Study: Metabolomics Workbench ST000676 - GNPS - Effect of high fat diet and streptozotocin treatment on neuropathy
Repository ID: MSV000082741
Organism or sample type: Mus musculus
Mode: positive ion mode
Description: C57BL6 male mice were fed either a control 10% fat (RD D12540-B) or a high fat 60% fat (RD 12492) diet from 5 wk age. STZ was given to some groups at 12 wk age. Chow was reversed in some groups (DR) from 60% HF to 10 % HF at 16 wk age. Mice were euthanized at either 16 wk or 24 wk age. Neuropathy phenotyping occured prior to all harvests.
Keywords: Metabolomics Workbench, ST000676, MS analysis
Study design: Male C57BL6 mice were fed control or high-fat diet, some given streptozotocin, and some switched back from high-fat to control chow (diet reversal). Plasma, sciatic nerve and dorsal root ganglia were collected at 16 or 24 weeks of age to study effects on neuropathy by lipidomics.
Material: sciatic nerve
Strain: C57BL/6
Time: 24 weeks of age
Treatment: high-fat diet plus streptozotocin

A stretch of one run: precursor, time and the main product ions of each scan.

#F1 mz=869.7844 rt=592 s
Major [> 25 %]: 852.714, 574.489, 572.474, 598.490, 573.486, 571.471, 597.487, 600.506
Moderate [5–25 %]: 596.475, 570.459, 602.521, 599.502, 834.702, 595.470, 569.455, 601.517, 548.473, 261.220, 866.959, 576.505
Minor [≤ 5 %]: 547.470, 337.272, 262.225, 575.501, 263.234, 338.277, 311.258, 624.505, 317.245, 243.210, 851.713, 335.257, 312.261, 339.288, 135.116, 318.250

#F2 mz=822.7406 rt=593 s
Major [> 25 %]: 822.733
Moderate [5–25 %]: 550.476, 549.477, 551.484, 523.462, 576.498, 524.463
Minor [≤ 5 %]: 522.455, 521.454, 575.496, 577.506, 548.471, 525.466, 604.526, 605.533, 547.471, 805.716, 603.522, 578.508, 519.448, 601.527, 573.488, 520.445, 579.504, 574.487, 545.457, 818.704, 805.675, 577.474, 787.688, 565.432, 602.540, 801.670, 548.728, 579.531

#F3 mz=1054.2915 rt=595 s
Major [> 25 %]: 1054.293
Moderate [5–25 %]: 1035.902, 355.070, 1030.911
Minor [≤ 5 %]: 429.087, 281.049, 503.104, 634.618, 221.085, 415.033, 1036.912, 1030.869, 635.613, 577.137, 653.653, 651.649, 264.264, 604.607, 1035.955, 616.595, 1037.254, 295.096, 588.598, 1037.300, 617.589, 207.035, 654.633, 341.033, 400.982, 619.599, 1035.820

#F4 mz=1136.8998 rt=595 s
Major [> 25 %]: 1136.910
Moderate [5–25 %]: 1031.904, 1049.910
Minor [≤ 5 %]: 1056.919, 1060.924, 1030.893, 630.623, 631.622, 1119.949, 612.601, 1048.923, 1049.974, 604.590, 1060.883, 1049.878, 605.589, 264.263, 604.609, 634.617, 427.305, 1059.929, 1030.968, 605.616

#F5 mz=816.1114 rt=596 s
Major [> 25 %]: 184.073
Minor [≤ 5 %]: 797.687, 185.074, 124.999, 551.497, 577.510

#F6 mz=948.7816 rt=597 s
Major [> 25 %]: 948.782
Moderate [5–25 %]: 603.528, 493.387, 601.514, 803.696, 503.407
Minor [≤ 5 %]: 763.663, 792.668, 491.373, 505.426, 785.665, 509.377, 602.514, 507.361, 679.573, 791.657, 802.688, 465.390, 600.506, 631.560, 533.422, 761.656, 504.411, 463.372, 339.286, 650.517, 599.503, 748.653, 771.614, 931.761, 449.361, 605.544, 848.695, 461.366, 772.643, 381.295

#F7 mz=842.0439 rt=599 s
Major [> 25 %]: 184.073
Moderate [5–25 %]: 577.509, 603.537, 575.498, 423.450
Minor [≤ 5 %]: 823.725, 585.509, 577.535, 569.454, 185.081, 287.248

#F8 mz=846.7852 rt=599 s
Major [> 25 %]: 575.492, 548.473, 549.477, 574.489, 829.717, 601.509, 547.467, 573.482, 600.505, 550.489, 551.494, 546.458
Moderate [5–25 %]: 572.474, 577.508, 603.524, 576.505, 599.502, 602.521, 811.707, 545.455, 844.037, 571.469, 661.611, 263.235, 184.072
Minor [≤ 5 %]: 264.240, 828.717, 261.219, 262.224, 338.274, 312.261, 237.220, 337.271, 311.257, 339.283, 245.224

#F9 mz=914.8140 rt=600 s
Major [> 25 %]: 914.804, 88.113
Moderate [5–25 %]: 603.532
Minor [≤ 5 %]: 897.744, 601.517, 184.072, 59.062, 911.896, 615.485, 911.856

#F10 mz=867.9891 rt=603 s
Major [> 25 %]: 523.468, 684.593, 623.501, 851.713, 595.462
Moderate [5–25 %]: 808.573, 684.571, 853.711, 662.631, 682.605, 593.492, 184.078, 850.737, 88.113, 564.810, 552.508, 184.069, 611.890, 599.486, 594.541, 849.859, 808.605, 597.487, 563.800, 311.243, 601.534, 585.457, 808.643, 780.571, 623.467
Minor [≤ 5 %]: 579.513, 579.546, 832.755

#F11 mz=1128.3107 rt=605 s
Major [> 25 %]: 1128.309
Moderate [5–25 %]: 1109.947, 429.090, 355.069, 1114.919
Minor [≤ 5 %]: 281.052, 503.102, 221.086, 341.017, 1110.969, 1111.294, 369.125, 264.270, 632.614, 577.127, 1110.925, 295.095, 633.633, 415.047, 1111.244, 1111.008, 632.643, 1124.708, 615.614, 489.039, 1095.243, 614.618, 267.000, 207.035, 683.664, 633.664

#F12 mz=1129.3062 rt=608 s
Major [> 25 %]: 1129.313, 1110.957
Moderate [5–25 %]: 429.085, 355.069
Minor [≤ 5 %]: 430.087, 1111.972, 851.696, 281.045, 1112.310, 221.084, 356.075, 1111.936, 851.721, 628.609, 264.266, 503.091, 1112.257, 1111.019, 633.636, 610.593, 633.611, 341.010, 624.629, 651.141, 846.763, 282.058, 369.133, 222.079, 1109.949, 650.638, 652.147, 634.662, 612.625, 504.125, 1109.930, 503.129

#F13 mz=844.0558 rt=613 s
Major [> 25 %]: 184.073
Moderate [5–25 %]: 659.593, 689.640, 547.486, 601.513, 841.039
Minor [≤ 5 %]: 587.488, 124.997, 185.073, 547.459, 573.475, 703.664, 659.633, 575.497

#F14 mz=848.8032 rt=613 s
Major [> 25 %]: 575.495, 574.490, 577.509, 576.504, 551.494, 550.490, 549.482, 831.733
Moderate [5–25 %]: 573.486, 603.524, 548.474, 553.509, 552.503, 602.522, 579.525, 578.519, 547.470, 813.723
Minor [≤ 5 %]: 605.542, 601.514, 604.536, 846.049, 263.235, 313.273, 261.219, 264.240, 262.226, 314.277, 239.236

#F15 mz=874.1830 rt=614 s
Major [> 25 %]: 576.504, 600.505, 575.500, 856.744, 602.520, 574.489, 599.501, 573.486, 601.517
Moderate [5–25 %]: 578.520, 577.515, 838.736, 263.237, 604.537, 870.983
Minor [≤ 5 %]: 264.241, 603.532, 261.222, 313.274, 337.274, 245.227, 339.290, 857.742, 338.278, 314.277, 265.252, 239.237, 319.264, 262.225, 340.294, 135.117, 526.469, 121.101, 246.230, 123.117, 95.086

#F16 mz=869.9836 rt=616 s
Major [> 25 %]: 184.072, 685.618, 599.497, 851.743
Moderate [5–25 %]: 573.477, 601.520, 575.482, 571.486, 855.752, 598.501, 88.111, 587.511, 575.514, 573.509, 853.712, 810.626, 185.076, 631.506, 602.556, 572.503
Minor [≤ 5 %]: 237.221

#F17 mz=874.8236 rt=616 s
Major [> 25 %]: 575.499, 577.511, 601.511, 576.506, 857.750, 600.506, 603.529, 574.491, 579.524, 578.522
Moderate [5–25 %]: 602.523, 599.503, 573.486, 689.643, 839.738, 871.984
Minor [≤ 5 %]: 184.073, 605.540, 263.237, 604.539, 261.221, 262.225, 339.288, 313.273, 856.747, 264.240, 265.250, 314.277, 239.237, 340.292, 245.224, 338.278, 337.272, 572.479, 319.261, 185.076

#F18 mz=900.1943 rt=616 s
Major [> 25 %]: 602.518, 600.504, 882.757, 601.515, 599.499, 604.533
Moderate [5–25 %]: 603.534, 864.750, 263.237, 339.290, 896.919, 576.506, 264.240
Minor [≤ 5 %]: 337.273, 261.221, 340.293, 626.521, 265.252, 628.538, 575.503, 245.226, 319.263, 262.224, 526.467, 266.256, 338.278, 618.516, 625.516, 135.117, 598.490, 784.666, 770.644, 121.101, 544.477, 246.229, 574.489

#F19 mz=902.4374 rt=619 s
Major [> 25 %]: 602.520, 603.526, 604.534, 601.515, 605.539, 885.776
Moderate [5–25 %]: 597.862, 884.770, 613.890, 600.504, 184.072
Minor [≤ 5 %]: 606.542, 628.531, 867.767, 599.497, 577.513, 265.251, 629.537, 339.287, 578.516, 263.234, 340.291, 576.506, 866.759, 607.545, 185.076, 598.862, 579.520, 596.856, 264.242, 627.527

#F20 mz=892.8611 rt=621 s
Major [> 25 %]: 88.113
Moderate [5–25 %]: 576.506, 832.750, 589.518, 550.494
Minor [≤ 5 %]: 575.494, 549.491, 601.529, 59.062, 578.513, 889.976, 552.510, 612.514, 889.889, 587.500, 590.520, 624.519, 610.487, 577.501, 599.499, 605.560, 602.519, 577.517

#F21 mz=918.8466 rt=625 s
Major [> 25 %]: 918.840, 613.891, 614.893
Moderate [5–25 %]: 88.113, 612.885
Minor [≤ 5 %]: 615.897, 858.764, 602.520, 576.505, 575.494, 59.062, 603.522, 601.513, 915.917

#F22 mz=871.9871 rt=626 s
Major [> 25 %]: 184.072
Moderate [5–25 %]: 686.620, 575.494, 573.486, 601.506, 599.509, 572.469
Minor [≤ 5 %]: 687.618, 854.716, 574.517, 573.511, 855.731, 599.488, 598.450, 813.662, 185.078, 600.508, 869.921, 602.530, 854.750, 125.001

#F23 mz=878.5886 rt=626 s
Major [> 25 %]: 578.513, 579.519, 604.526, 577.510, 580.524, 603.526, 605.533, 581.529, 576.505
Moderate [5–25 %]: 602.519, 861.773, 575.501, 606.545, 601.516, 607.543
Minor [≤ 5 %]: 860.768, 843.750, 264.242

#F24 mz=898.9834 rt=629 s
Major [> 25 %]: 601.517, 599.503, 881.753
Moderate [5–25 %]: 551.499, 603.532, 577.515, 625.513
Minor [≤ 5 %]: 863.749, 184.073, 575.501, 339.291, 263.236, 313.260, 597.489, 895.937, 337.272, 261.221

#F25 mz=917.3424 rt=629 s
Major [> 25 %]: 917.345, 612.884, 613.891
Moderate [5–25 %]: 611.876
Minor [≤ 5 %]: 614.897, 914.411

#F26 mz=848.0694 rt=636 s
Major [> 25 %]: 575.505, 576.511, 550.502
Moderate [5–25 %]: 549.477, 574.488, 760.576, 573.481, 662.624, 602.510, 184.076, 576.491, 547.458, 830.739, 662.602, 548.486, 578.524, 551.507, 548.457, 551.529, 577.522, 577.499, 573.463, 551.482
Minor [≤ 5 %]: 577.538, 576.466, 789.637, 184.067, 575.458, 575.542, 574.517, 690.643, 663.609, 603.530, 549.504, 547.486, 238.222

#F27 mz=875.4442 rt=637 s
Major [> 25 %]: 577.511, 575.501, 576.504, 602.520, 578.519, 601.517, 690.648, 603.531
Moderate [5–25 %]: 604.538, 689.644, 184.073, 858.761, 858.788, 579.524
Minor [≤ 5 %]: 872.981, 858.729, 573.492, 859.763, 185.079

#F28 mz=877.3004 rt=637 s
Major [> 25 %]: 577.515, 603.530, 578.519
Moderate [5–25 %]: 604.537, 575.501, 579.530, 605.546, 859.772, 265.252
Minor [≤ 5 %]: 576.505, 860.774, 580.535, 339.288, 239.236, 313.273, 873.996, 606.551, 247.241

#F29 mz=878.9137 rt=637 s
Major [> 25 %]: 578.518, 579.521, 605.538, 604.535, 577.514, 603.532
Moderate [5–25 %]: 576.505, 861.778, 580.534, 581.537, 607.554, 606.550, 575.502, 876.003
Minor [≤ 5 %]: 265.252, 266.255, 843.767, 340.291, 339.289, 239.236, 313.273, 314.277, 240.239, 247.241

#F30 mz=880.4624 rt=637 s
Major [> 25 %]: 579.524, 580.527, 606.544, 605.539, 578.520, 581.529, 604.535
Moderate [5–25 %]: 607.543, 577.514, 603.530
Minor [≤ 5 %]: 582.549, 576.505, 862.783, 863.786, 608.556, 878.802, 583.552, 265.249, 575.499, 266.254, 240.241, 609.574

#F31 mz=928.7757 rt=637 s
Major [> 25 %]: 629.548, 603.532, 601.517, 631.563, 911.802
Moderate [5–25 %]: 607.552, 606.550, 627.523
Minor [≤ 5 %]: 605.548, 893.794, 628.536, 925.858, 626.524, 339.288, 265.250, 184.071

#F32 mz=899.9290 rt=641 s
Major [> 25 %]: 602.520, 600.504, 601.515, 882.761, 599.501
Moderate [5–25 %]: 603.533, 184.072, 604.541
Minor [≤ 5 %]: 578.528, 864.762, 577.519, 626.524, 714.642, 896.906

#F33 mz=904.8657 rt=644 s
Major [> 25 %]: 605.543, 603.530, 604.536, 602.521, 607.555, 606.553
Moderate [5–25 %]: 887.798, 631.563, 577.517, 601.518
Minor [≤ 5 %]: 901.938, 265.252, 869.787, 630.552, 579.528, 339.289, 341.302, 578.520, 576.503, 266.256, 263.237, 340.292, 267.265, 264.241, 575.500, 609.571

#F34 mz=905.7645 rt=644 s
Major [> 25 %]: 606.551, 605.546, 604.537, 603.532
Moderate [5–25 %]: 632.568, 888.805, 578.522, 607.558, 608.561, 577.519, 602.521, 631.563
Minor [≤ 5 %]: 902.939, 265.253, 601.515, 870.792, 266.256

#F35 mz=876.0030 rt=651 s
Major [> 25 %]: 576.507, 602.521, 578.520, 575.502, 577.518, 601.517, 690.640, 604.532
Moderate [5–25 %]: 603.534, 858.761, 184.073
Minor [≤ 5 %]: 840.747, 263.236

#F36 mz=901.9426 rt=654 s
Major [> 25 %]: 602.522, 601.518, 604.538, 603.535
Moderate [5–25 %]: 884.777, 184.073
Minor [≤ 5 %]: 600.508, 866.769, 599.505, 265.251, 339.292, 263.238, 605.553, 185.077, 628.536

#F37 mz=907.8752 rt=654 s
Major [> 25 %]: 606.549, 607.558, 605.543, 608.561, 604.539
Moderate [5–25 %]: 609.571, 610.577, 603.535, 890.813, 634.576
Minor [≤ 5 %]: 633.570, 59.063, 578.519, 904.943, 625.520, 579.527, 577.512, 580.528, 632.570

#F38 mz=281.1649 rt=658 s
Major [> 25 %]: 151.028, 150.026, 149.023
Moderate [5–25 %]: 281.164, 207.091, 206.088
Minor [≤ 5 %]: 205.085, 121.030, 122.030, 123.033, 57.073, 93.035

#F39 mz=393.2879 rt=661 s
Major [> 25 %]: 149.024, 150.026, 393.292, 151.028
Moderate [5–25 %]: 168.039, 167.034, 281.163, 280.162, 169.041, 263.151, 315.930, 71.087, 114.140
Minor [≤ 5 %]: 121.032, 58.077, 57.074, 279.160, 314.930, 287.888, 167.046, 322.311, 169.028, 122.033, 205.081, 65.042, 152.138, 151.863, 150.912, 114.062, 88.121

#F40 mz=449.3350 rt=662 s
Major [> 25 %]: 59.062
Moderate [5–25 %]: 171.146, 368.346
